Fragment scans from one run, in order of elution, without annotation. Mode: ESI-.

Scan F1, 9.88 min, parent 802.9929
BIG PEAKS (over 40%): m/z 255.233 279.233
MID-SIZE PEAKS (10 to 40%): m/z 302.239
SMALL PEAKS (up to 10%): m/z 60.995 96.072 123.863 256.238 280.238 321.371 675.945

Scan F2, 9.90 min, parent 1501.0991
BIG PEAKS (over 40%): m/z 255.233 279.233
MID-SIZE PEAKS (10 to 40%): m/z 256.237 280.236
SMALL PEAKS (up to 10%): m/z 168.043 224.069 303.233 304.237 305.240 305.721 369.097 480.307 742.530 743.544 1375.866

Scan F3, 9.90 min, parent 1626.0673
BIG PEAKS (over 40%): m/z 241.011 283.264 303.233 885.553 886.554
MID-SIZE PEAKS (10 to 40%): m/z 152.996 223.001 284.267 419.259 581.308
SMALL PEAKS (up to 10%): m/z 134.661 187.228 199.314 227.200 297.038 304.238 395.212 599.323 711.518 1232.881

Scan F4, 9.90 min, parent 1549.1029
BIG PEAKS (over 40%): m/z 281.249 303.233
MID-SIZE PEAKS (10 to 40%): m/z 282.252 304.236 329.249 765.529
SMALL PEAKS (up to 10%): m/z 126.326 140.011 196.038 255.233 256.238 259.243 260.245 280.635 302.238 330.253 333.456 401.117 452.728 478.294 711.457 764.524

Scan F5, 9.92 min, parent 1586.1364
BIG PEAKS (over 40%): m/z 279.233
MID-SIZE PEAKS (10 to 40%): m/z 255.233 281.249 768.551
SMALL PEAKS (up to 10%): m/z 168.042 224.069 742.542

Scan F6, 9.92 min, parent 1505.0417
BIG PEAKS (over 40%): m/z 255.233 281.249 303.233
MID-SIZE PEAKS (10 to 40%): m/z 259.243 304.236
SMALL PEAKS (up to 10%): m/z 132.798 140.011 152.995 196.038 211.682 256.236 282.251 329.250 376.690 452.277 478.287 738.515 739.511 747.514 764.520 765.525

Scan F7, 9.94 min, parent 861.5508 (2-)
BIG PEAKS (over 40%): m/z 78.958 241.012 279.232 283.264
MID-SIZE PEAKS (10 to 40%): m/z 60.997 63.437 63.829 78.891 79.921 96.968 152.995 223.000 235.866 327.347 419.256 618.184 735.052 852.604 861.549

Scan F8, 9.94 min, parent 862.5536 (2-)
BIG PEAKS (over 40%): m/z 60.995 77.202 105.774 113.201 180.228 185.102 213.015 241.012 283.262 294.914 302.239 306.935 421.939 470.639 536.672 741.606
MID-SIZE PEAKS (10 to 40%): m/z 65.125 170.493

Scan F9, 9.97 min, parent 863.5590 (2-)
BIG PEAKS (over 40%): m/z 280.235 283.264 284.268 435.022 863.558
MID-SIZE PEAKS (10 to 40%): m/z 152.995 241.014 242.015 279.234 302.237 523.966 649.047 893.822 1572.870

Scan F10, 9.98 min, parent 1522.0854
BIG PEAKS (over 40%): m/z 281.249 303.233
MID-SIZE PEAKS (10 to 40%): m/z 255.233
SMALL PEAKS (up to 10%): m/z 140.011 196.038 259.243 413.737 478.292 703.247 738.512 764.522 1155.004

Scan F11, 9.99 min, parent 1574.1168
BIG PEAKS (over 40%): m/z 281.249 303.233
MID-SIZE PEAKS (10 to 40%): m/z 282.252 283.264 304.237 764.524
SMALL PEAKS (up to 10%): m/z 113.856 140.011 146.128 165.238 196.038 222.085 255.232 259.244 305.238 419.254 478.295 520.632 545.648 765.524 1003.017

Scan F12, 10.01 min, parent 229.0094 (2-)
BIG PEAKS (over 40%): m/z 229.009
SMALL PEAKS (up to 10%): m/z 230.012

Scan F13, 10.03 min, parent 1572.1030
BIG PEAKS (over 40%): m/z 281.249 303.233
MID-SIZE PEAKS (10 to 40%): m/z 152.995 259.242 283.265 302.241 764.526
SMALL PEAKS (up to 10%): m/z 120.452 134.689 140.011 145.841 255.233 346.603 411.704 711.880

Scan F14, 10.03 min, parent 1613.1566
BIG PEAKS (over 40%): m/z 255.233 305.249
MID-SIZE PEAKS (10 to 40%): m/z 279.233 306.251 768.561 769.556
SMALL PEAKS (up to 10%): m/z 142.070 145.804 168.043 177.436 188.936 208.972 224.070 256.236 280.237 281.249 302.189 428.071 480.310 711.676

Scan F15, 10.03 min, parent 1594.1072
BIG PEAKS (over 40%): m/z 283.264
MID-SIZE PEAKS (10 to 40%): m/z 152.995 303.233 419.257 437.267 723.498
SMALL PEAKS (up to 10%): m/z 284.269 439.222 810.527

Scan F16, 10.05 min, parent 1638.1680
BIG PEAKS (over 40%): m/z 305.249
MID-SIZE PEAKS (10 to 40%): m/z 255.233 281.249 768.556 794.568
SMALL PEAKS (up to 10%): m/z 130.094 168.042 224.069 240.854 256.237 279.234 302.240 306.252 323.936 329.250 330.253 710.868 711.986 793.560

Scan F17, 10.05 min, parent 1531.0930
BIG PEAKS (over 40%): m/z 281.249 283.241 327.233
MID-SIZE PEAKS (10 to 40%): m/z 140.011 152.995 196.039 255.234 284.247 303.234 328.236 436.284 437.285 710.784 746.510 747.516
SMALL PEAKS (up to 10%): m/z 229.197 239.237 239.417 279.237 304.236 330.145 418.275

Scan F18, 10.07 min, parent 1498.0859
BIG PEAKS (over 40%): m/z 279.233
MID-SIZE PEAKS (10 to 40%): m/z 255.233 714.511
SMALL PEAKS (up to 10%): m/z 140.011 302.189 452.278

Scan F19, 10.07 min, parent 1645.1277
BIG PEAKS (over 40%): m/z 241.013 279.233 283.264 861.548
MID-SIZE PEAKS (10 to 40%): m/z 130.809 152.995 309.989 419.255 709.480 741.693 994.415
SMALL PEAKS (up to 10%): m/z 246.600

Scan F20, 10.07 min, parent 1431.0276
BIG PEAKS (over 40%): m/z 255.233 279.233
MID-SIZE PEAKS (10 to 40%): m/z 280.236
SMALL PEAKS (up to 10%): m/z 140.011 196.038 255.262 256.236 452.277 714.509 715.509

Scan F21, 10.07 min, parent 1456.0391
BIG PEAKS (over 40%): m/z 279.233
MID-SIZE PEAKS (10 to 40%): m/z 255.233 281.248
SMALL PEAKS (up to 10%): m/z 140.011 196.039 714.507 740.522

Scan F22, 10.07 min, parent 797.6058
BIG PEAKS (over 40%): m/z 288.293
MID-SIZE PEAKS (10 to 40%): m/z 60.995 241.217
SMALL PEAKS (up to 10%): m/z 134.849 168.042 303.235 718.224 737.586

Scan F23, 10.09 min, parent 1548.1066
BIG PEAKS (over 40%): m/z 279.233 281.249 303.234
MID-SIZE PEAKS (10 to 40%): m/z 152.995 214.939 255.233 283.264 764.523
SMALL PEAKS (up to 10%): m/z 108.419 114.615 118.432 139.026 140.011 196.039 214.914 243.108 259.245 303.273 419.256 478.295 637.163 649.880

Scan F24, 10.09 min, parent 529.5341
BIG PEAKS (over 40%): m/z 266.249
MID-SIZE PEAKS (10 to 40%): m/z 223.207 240.234 241.217 244.266 270.282 282.245 529.535
SMALL PEAKS (up to 10%): m/z 60.903 69.034 72.879 96.959 146.900 215.099 215.123 239.238 273.293 275.309 302.193 481.511 497.509 499.525

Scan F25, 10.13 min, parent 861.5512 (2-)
BIG PEAKS (over 40%): m/z 241.012 279.233 283.264 861.553
MID-SIZE PEAKS (10 to 40%): m/z 152.995 223.001 419.257 581.311
SMALL PEAKS (up to 10%): m/z 139.847 431.149 685.571 1427.442

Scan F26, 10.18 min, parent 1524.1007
BIG PEAKS (over 40%): m/z 279.233
MID-SIZE PEAKS (10 to 40%): m/z 255.234 281.249
SMALL PEAKS (up to 10%): m/z 106.295 136.128 140.011 166.780 171.680 180.621 222.622 279.267 283.265 301.218 558.400 740.528 1423.411

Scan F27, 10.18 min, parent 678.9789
BIG PEAKS (over 40%): m/z 166.992
MID-SIZE PEAKS (10 to 40%): m/z 60.997 61.001 314.987 678.977
SMALL PEAKS (up to 10%): m/z 51.060 61.885 92.866 97.868 99.973 265.009 308.338

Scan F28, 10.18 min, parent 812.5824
BIG PEAKS (over 40%): m/z 78.958 152.995 283.265 284.267 303.233
MID-SIZE PEAKS (10 to 40%): m/z 60.995 60.998 96.969 208.264 285.271 302.188 304.237 420.259 421.262 437.272 439.280 466.333 581.301 752.563
SMALL PEAKS (up to 10%): m/z 57.012

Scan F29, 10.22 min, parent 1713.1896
BIG PEAKS (over 40%): m/z 283.268 327.233
MID-SIZE PEAKS (10 to 40%): m/z 168.042 284.271 328.237 508.341 818.572 819.576
SMALL PEAKS (up to 10%): m/z 159.476 177.165 218.554 224.070 229.196 241.414 277.797 509.340 1281.051 1385.286 1579.566

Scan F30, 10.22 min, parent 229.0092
BIG PEAKS (over 40%): m/z 229.009

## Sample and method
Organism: Mus musculus
Mass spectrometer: Thermo Q Exactive HF-X Orbitrap
Study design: Mice carrying the p53 K316P mutation, which shifts p53 toward the cytoplasm, show higher liver lipid levels. Liver lipidomics compared four wild type and four K316P mutant mice to probe the mechanism.
Method: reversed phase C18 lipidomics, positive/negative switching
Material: liver
Extract: water/methanol/MTBE liquid-liquid partition
Strain: C57BL/6J
Genotype: wild type
Project: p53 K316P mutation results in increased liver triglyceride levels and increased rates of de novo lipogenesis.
